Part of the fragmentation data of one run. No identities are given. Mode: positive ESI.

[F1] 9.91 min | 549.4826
m/z = 105.950; 216.910; 233.073; 238.950; 271.195; 283.263; 337.103; 338.105; 342.865; 353.828; 363.783; 365.127; 366.134; 417.351; 506.130; 549.479
Abundance = 85; 67; 77; 60; 56; 62; 999; 108; 60; 59; 52; 60; 68; 60; 47; 284

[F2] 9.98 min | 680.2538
m/z = 337.103; 338.106; 365.134; 366.139
Abundance = 413; 83; 999; 244

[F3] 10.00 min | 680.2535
m/z = 337.103; 338.108; 365.135; 366.139
Abundance = 467; 88; 999; 201

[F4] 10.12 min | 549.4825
m/z = 124.092; 169.042; 226.011; 233.080; 234.142; 238.095; 239.088; 282.274; 296.260; 316.195; 337.103; 339.105; 347.035; 365.109; 447.209; 450.420; 480.169; 516.317; 547.402
Abundance = 88; 84; 52; 77; 62; 68; 62; 59; 68; 61; 999; 128; 65; 56; 54; 75; 88; 76; 58

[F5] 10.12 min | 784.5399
m/z = 99.084; 117.091; 157.121; 175.133; 184.069; 215.145; 233.174; 235.153; 313.191; 351.218; 351.716; 365.135; 366.141; 409.261; 447.286; 496.326; 524.345; 525.359; 554.369; 583.382; 621.420; 784.548
Abundance = 149; 160; 270; 248; 337; 154; 344; 143; 126; 177; 185; 999; 173; 204; 125; 310; 143; 129; 152; 194; 267; 145

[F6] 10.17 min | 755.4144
m/z = 163.000; 184.071; 216.917; 284.286; 286.226; 313.287; 336.087; 337.104; 338.107; 339.106; 342.808; 352.895; 365.136; 365.174; 444.308; 445.232; 446.236; 447.314; 612.533; 752.509; 753.617; 753.689
Abundance = 67; 49; 90; 65; 53; 91; 61; 999; 251; 77; 61; 52; 111; 80; 51; 185; 52; 61; 61; 62; 105; 65

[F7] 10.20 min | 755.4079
m/z = 107.089; 133.102; 171.060; 175.136; 185.131; 198.155; 200.857; 207.141; 207.205; 242.841; 337.105; 338.081; 338.109; 355.238; 365.129; 366.130; 371.161; 445.185; 445.233; 480.730; 571.025; 753.620
Abundance = 79; 58; 78; 62; 70; 73; 77; 63; 66; 64; 999; 73; 169; 64; 69; 59; 72; 61; 198; 59; 66; 236

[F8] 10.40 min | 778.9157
m/z = 117.091; 157.122; 173.116; 175.134; 186.123; 197.112; 215.143; 233.175; 244.163; 273.187; 291.216; 349.255; 447.296; 483.356; 505.330; 563.372; 621.409; 622.421; 679.456; 680.459; 737.501; 738.505
Abundance = 681; 361; 172; 765; 208; 170; 166; 999; 267; 202; 288; 279; 337; 195; 372; 207; 333; 168; 306; 165; 175; 154

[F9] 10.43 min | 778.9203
m/z = 87.046; 99.085; 117.092; 157.123; 159.139; 175.133; 215.148; 233.174; 244.164; 291.215; 292.213; 302.714; 313.196; 380.243; 389.251; 447.295; 467.301; 505.335; 563.376; 621.422; 679.470; 737.502
Abundance = 216; 157; 825; 501; 199; 858; 260; 999; 160; 198; 156; 187; 197; 223; 248; 225; 209; 270; 279; 234; 293; 260

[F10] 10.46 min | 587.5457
m/z = 147.068; 148.027; 164.921; 175.127; 177.006; 216.924; 226.953; 233.180; 250.885; 273.189; 283.260; 284.267; 284.814; 330.202; 344.210; 352.804; 451.982; 515.511; 545.372; 563.387; 583.866; 587.546
Abundance = 76; 94; 52; 52; 58; 90; 108; 73; 65; 73; 55; 64; 68; 58; 61; 85; 70; 58; 72; 55; 66; 999

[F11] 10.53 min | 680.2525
m/z = 337.103; 338.106; 365.134; 366.138
Abundance = 404; 101; 999; 199

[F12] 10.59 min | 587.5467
m/z = 132.989; 226.953; 227.008; 233.071; 238.056; 244.941; 259.020; 268.813; 274.129; 283.271; 316.971; 338.107; 344.227; 359.204; 365.139; 378.230; 389.250; 501.352; 543.480; 587.553
Abundance = 74; 60; 52; 47; 91; 63; 74; 79; 71; 110; 47; 52; 94; 48; 106; 47; 87; 56; 52; 999

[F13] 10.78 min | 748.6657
m/z = 79.057; 158.965; 159.117; 161.128; 218.918; 221.135; 243.935; 266.202; 273.207; 284.820; 311.297; 312.298; 337.108; 351.212; 351.288; 352.790; 442.944; 678.609; 708.806; 745.568; 745.609; 746.613
Abundance = 83; 167; 81; 99; 102; 104; 85; 86; 99; 145; 999; 130; 191; 162; 82; 79; 79; 99; 78; 212; 133; 247

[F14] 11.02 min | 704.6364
m/z = 311.294; 312.300; 365.135; 366.141
Abundance = 170; 58; 999; 127

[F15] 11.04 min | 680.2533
m/z = 337.104; 338.107; 365.135; 366.137
Abundance = 465; 85; 999; 238

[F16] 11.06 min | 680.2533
m/z = 337.103; 338.108; 365.134; 366.137
Abundance = 414; 80; 999; 211

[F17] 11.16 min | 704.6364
m/z = 311.293; 365.134; 366.140
Abundance = 151; 999; 117

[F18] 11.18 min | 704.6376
m/z = 226.955; 311.292; 365.134; 366.140
Abundance = 45; 161; 999; 160

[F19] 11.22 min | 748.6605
m/z = 113.094; 115.077; 147.113; 190.089; 221.143; 226.952; 253.876; 273.140; 283.207; 291.223; 311.293; 312.297; 439.320; 464.370; 479.340; 496.827; 619.556; 687.153; 711.468; 745.563; 745.593; 746.595
Abundance = 87; 113; 82; 124; 97; 175; 84; 102; 78; 90; 999; 222; 80; 112; 83; 116; 105; 100; 83; 173; 209; 254

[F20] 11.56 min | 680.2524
m/z = 337.104; 338.106; 365.135; 366.138
Abundance = 425; 135; 999; 204

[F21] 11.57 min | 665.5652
m/z = 115.076; 149.018; 175.127; 192.116; 195.121; 211.038; 226.948; 257.013; 262.248; 283.258; 311.296; 325.192; 331.065; 337.103; 353.056; 365.132; 427.825; 525.349; 554.863; 641.456; 662.594; 665.566
Abundance = 63; 64; 71; 74; 61; 75; 349; 86; 81; 164; 246; 76; 67; 90; 77; 285; 65; 89; 75; 84; 61; 999

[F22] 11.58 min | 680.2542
m/z = 337.103; 338.107; 365.134; 366.138; 367.141
Abundance = 444; 101; 999; 221; 41

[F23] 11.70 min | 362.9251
m/z = 91.052; 105.034; 105.059; 106.037; 106.062; 136.073; 149.019; 163.076; 164.077; 179.980; 243.097; 247.095
Abundance = 88; 999; 64; 338; 59; 62; 48; 432; 67; 42; 47; 44

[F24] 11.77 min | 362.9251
m/z = 105.034; 106.037; 107.040; 158.964; 163.073; 164.084
Abundance = 999; 204; 91; 42; 503; 51

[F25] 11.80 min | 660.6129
m/z = 115.078; 158.962; 163.108; 214.999; 217.102; 226.955; 249.154; 261.140; 262.147; 264.272; 309.274; 311.294; 312.294; 345.186; 351.224; 365.138; 465.400; 525.337; 545.374; 657.466; 657.561; 658.510
Abundance = 67; 69; 72; 85; 89; 69; 77; 68; 72; 76; 64; 999; 162; 114; 68; 174; 69; 63; 69; 78; 76; 132

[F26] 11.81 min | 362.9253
m/z = 90.976; 92.060; 105.033; 106.038; 156.960; 158.962; 163.073; 164.075; 165.074; 226.956; 247.125; 318.156
Abundance = 64; 59; 999; 267; 42; 44; 263; 97; 47; 48; 57; 62

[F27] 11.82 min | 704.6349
m/z = 311.292; 365.134; 366.140
Abundance = 153; 999; 181

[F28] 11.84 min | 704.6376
m/z = 226.953; 311.296; 312.296; 365.135; 366.140
Abundance = 49; 119; 44; 999; 107

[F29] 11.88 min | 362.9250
m/z = 105.034; 106.036; 147.115; 163.076; 164.078; 174.117; 208.923; 254.146; 303.193; 319.169
Abundance = 999; 129; 65; 291; 188; 43; 53; 44; 60; 40

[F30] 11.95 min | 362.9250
m/z = 90.977; 105.033; 106.040; 163.073; 186.063; 237.121; 318.158
Abundance = 83; 999; 122; 220; 41; 63; 45

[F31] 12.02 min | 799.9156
m/z = 115.076; 117.091; 157.121; 175.132; 186.121; 215.144; 228.818; 233.174; 244.165; 273.187; 291.217; 371.242; 409.259; 438.788; 447.288; 505.331; 641.436; 679.447; 737.506; 795.550; 796.556; 797.627
Abundance = 253; 801; 580; 946; 247; 276; 198; 999; 356; 342; 399; 198; 314; 223; 679; 316; 196; 225; 462; 540; 197; 211

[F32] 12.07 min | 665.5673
m/z = 90.977; 158.961; 226.955; 246.139; 283.260; 307.107; 310.282; 311.296; 321.159; 328.355; 352.122; 352.310; 365.133; 377.274; 380.741; 429.287; 497.331; 525.855; 532.032; 582.384; 649.633; 665.566
Abundance = 157; 91; 288; 84; 110; 88; 110; 222; 81; 83; 67; 86; 97; 79; 73; 162; 73; 85; 84; 88; 81; 999

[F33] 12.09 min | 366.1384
m/z = 174.090; 184.889; 225.168; 243.106; 284.180; 293.030; 322.161; 366.141
Abundance = 279; 288; 174; 236; 185; 196; 225; 999

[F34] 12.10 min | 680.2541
m/z = 337.104; 338.107; 365.135; 366.138
Abundance = 451; 78; 999; 225

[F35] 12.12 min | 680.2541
m/z = 337.104; 338.106; 365.135; 366.138
Abundance = 515; 100; 999; 274

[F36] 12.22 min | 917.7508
m/z = 109.101; 186.124; 206.142; 226.950; 267.180; 292.216; 313.201; 315.191; 360.261; 369.767; 388.284; 402.182; 447.283; 482.873; 488.783; 526.860; 548.833; 571.396; 612.917; 633.508; 732.594; 915.729
Abundance = 347; 339; 347; 870; 381; 354; 392; 388; 441; 513; 354; 373; 358; 373; 392; 366; 347; 366; 482; 727; 426; 999

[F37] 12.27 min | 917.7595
m/z = 87.046; 99.079; 108.086; 156.108; 177.121; 207.134; 226.951; 230.188; 268.960; 278.207; 349.254; 365.141; 469.333; 471.368; 503.377; 546.952; 579.407; 601.510; 633.494; 861.617; 915.719; 917.758
Abundance = 362; 284; 278; 321; 315; 272; 262; 275; 250; 350; 265; 259; 244; 265; 293; 319; 278; 275; 244; 347; 959; 999

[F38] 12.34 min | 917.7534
m/z = 118.092; 121.102; 146.101; 175.092; 175.133; 201.169; 264.188; 301.247; 367.139; 402.275; 409.243; 411.282; 430.909; 438.292; 464.813; 546.838; 633.481; 633.584; 737.497; 816.847; 915.700; 917.746
Abundance = 276; 279; 315; 339; 312; 390; 333; 281; 291; 357; 300; 309; 345; 348; 342; 276; 412; 276; 330; 309; 397; 999

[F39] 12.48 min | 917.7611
m/z = 163.078; 209.080; 211.200; 226.950; 227.952; 273.202; 273.231; 362.919; 437.291; 575.595; 589.449; 671.456; 679.452; 737.516; 786.543; 787.548; 800.657; 853.629; 915.691; 915.741; 915.788; 917.748
Abundance = 155; 169; 169; 344; 180; 164; 145; 145; 155; 175; 175; 159; 166; 263; 158; 148; 145; 163; 190; 257; 177; 999

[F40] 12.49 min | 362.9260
m/z = 90.979; 105.034; 105.083; 106.040; 158.961; 163.079; 228.067
Abundance = 67; 999; 41; 98; 58; 222; 40

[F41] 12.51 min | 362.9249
m/z = 90.976; 105.033; 106.037; 163.076; 170.092
Abundance = 85; 999; 251; 213; 43

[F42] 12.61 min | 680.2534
m/z = 337.103; 338.107; 365.135; 366.139; 367.142
Abundance = 507; 94; 999; 240; 40

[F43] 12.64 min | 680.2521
m/z = 337.104; 338.106; 365.135; 366.137; 367.142
Abundance = 459; 88; 999; 214; 41

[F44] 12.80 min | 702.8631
m/z = 117.096; 149.132; 158.967; 163.083; 188.977; 226.950; 233.170; 294.937; 304.757; 307.184; 319.212; 335.184; 355.084; 356.068; 362.924; 365.135; 365.348; 372.986; 399.375; 430.912; 459.287; 479.976
Abundance = 79; 74; 170; 94; 80; 535; 101; 76; 71; 121; 106; 85; 108; 69; 100; 999; 66; 76; 68; 73; 71; 80

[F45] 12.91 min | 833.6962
m/z = 109.063; 117.095; 137.103; 175.134; 195.115; 216.923; 226.952; 310.229; 359.860; 365.132; 389.254; 390.248; 448.331; 474.811; 523.418; 547.410; 549.424; 549.491; 550.422; 563.375; 831.682; 833.694
Abundance = 53; 93; 60; 98; 55; 94; 90; 54; 60; 51; 65; 58; 84; 53; 54; 177; 506; 51; 301; 88; 518; 999

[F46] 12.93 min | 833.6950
m/z = 116.081; 117.093; 121.105; 169.124; 175.134; 215.140; 226.945; 262.183; 439.940; 496.855; 525.338; 532.420; 539.419; 547.402; 548.424; 549.425; 550.429; 551.437; 732.559; 829.638; 831.677; 833.697
Abundance = 138; 148; 112; 90; 297; 115; 126; 110; 93; 117; 135; 120; 98; 156; 130; 475; 305; 103; 92; 94; 619; 999

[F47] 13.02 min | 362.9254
m/z = 90.968; 91.055; 105.033; 106.036; 143.069; 158.960; 163.076; 164.080; 184.882; 271.190
Abundance = 57; 54; 999; 104; 42; 47; 459; 105; 86; 47

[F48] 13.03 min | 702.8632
m/z = 105.033; 129.082; 133.088; 138.113; 158.963; 163.069; 163.146; 213.157; 219.220; 226.951; 229.162; 255.208; 264.259; 274.871; 293.870; 305.815; 311.293; 365.134; 365.183; 396.392; 549.812; 651.688
Abundance = 47; 61; 75; 67; 43; 114; 79; 52; 54; 596; 59; 56; 65; 43; 43; 43; 44; 999; 82; 54; 59; 53

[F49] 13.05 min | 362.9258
m/z = 90.978; 105.035; 106.037; 107.037; 158.962; 163.075; 164.077; 195.126; 237.041; 344.171; 350.155
Abundance = 216; 999; 398; 79; 133; 623; 142; 65; 48; 57; 48

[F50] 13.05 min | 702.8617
m/z = 138.138; 158.965; 163.074; 216.920; 226.950; 228.957; 230.985; 234.031; 243.091; 251.165; 254.048; 309.275; 317.874; 337.111; 355.066; 362.917; 365.134; 366.139; 453.853; 485.771; 553.887; 670.492
Abundance = 44; 123; 79; 52; 404; 42; 46; 47; 63; 48; 47; 57; 67; 76; 44; 79; 999; 74; 61; 47; 42; 45

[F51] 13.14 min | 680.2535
m/z = 337.104; 338.107; 365.135; 366.139
Abundance = 418; 82; 999; 229

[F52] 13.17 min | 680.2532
m/z = 337.104; 338.106; 365.134; 366.139
Abundance = 448; 82; 999; 237

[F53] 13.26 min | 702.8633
m/z = 90.976; 158.963; 216.924; 226.950; 281.959; 294.941; 337.096; 362.927; 365.137; 410.858; 430.915; 699.276
Abundance = 112; 121; 56; 999; 50; 102; 47; 276; 297; 50; 266; 41

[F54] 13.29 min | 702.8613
m/z = 158.965; 163.075; 226.951; 228.957; 292.861; 337.103; 362.924; 365.134; 430.913; 578.937
Abundance = 226; 45; 999; 41; 47; 83; 194; 481; 54; 58

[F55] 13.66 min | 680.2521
m/z = 337.104; 338.105; 365.134; 366.136; 367.145
Abundance = 430; 186; 999; 228; 50

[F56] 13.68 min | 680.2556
m/z = 337.102; 338.108; 365.136; 366.138
Abundance = 501; 82; 999; 410

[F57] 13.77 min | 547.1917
m/z = 147.074; 233.077; 250.935; 284.963; 337.101; 338.103; 339.111; 384.107; 399.084; 410.759; 412.854; 419.204; 448.311; 454.774; 462.811; 466.941; 484.741; 485.874; 498.829; 500.874; 517.990; 520.154
Abundance = 55; 62; 46; 49; 999; 180; 67; 83; 52; 49; 55; 70; 46; 59; 52; 51; 62; 62; 53; 58; 78; 55

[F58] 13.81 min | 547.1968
m/z = 115.960; 201.969; 214.111; 233.078; 241.953; 337.103; 337.142; 338.102; 339.089; 399.078; 403.791; 435.126; 466.759; 479.895; 481.978; 497.859; 509.004
Abundance = 82; 50; 46; 107; 43; 999; 153; 43; 51; 71; 43; 61; 43; 50; 48; 59; 40

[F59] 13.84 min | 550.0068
m/z = 117.957; 250.881; 274.910; 337.105; 338.108; 338.137; 339.117; 399.074; 423.470; 436.067; 443.709; 461.982; 473.039; 498.414; 498.986; 509.985; 519.061; 519.507; 521.204; 526.989; 527.493; 532.771
Abundance = 53; 68; 54; 999; 167; 93; 157; 94; 72; 93; 55; 71; 63; 64; 88; 185; 53; 87; 77; 58; 75; 51

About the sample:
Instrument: maXis
Study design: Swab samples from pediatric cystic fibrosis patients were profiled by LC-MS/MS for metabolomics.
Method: maXis LC-MS/MS
Run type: pooled QC
Study: Pediatric CF samples
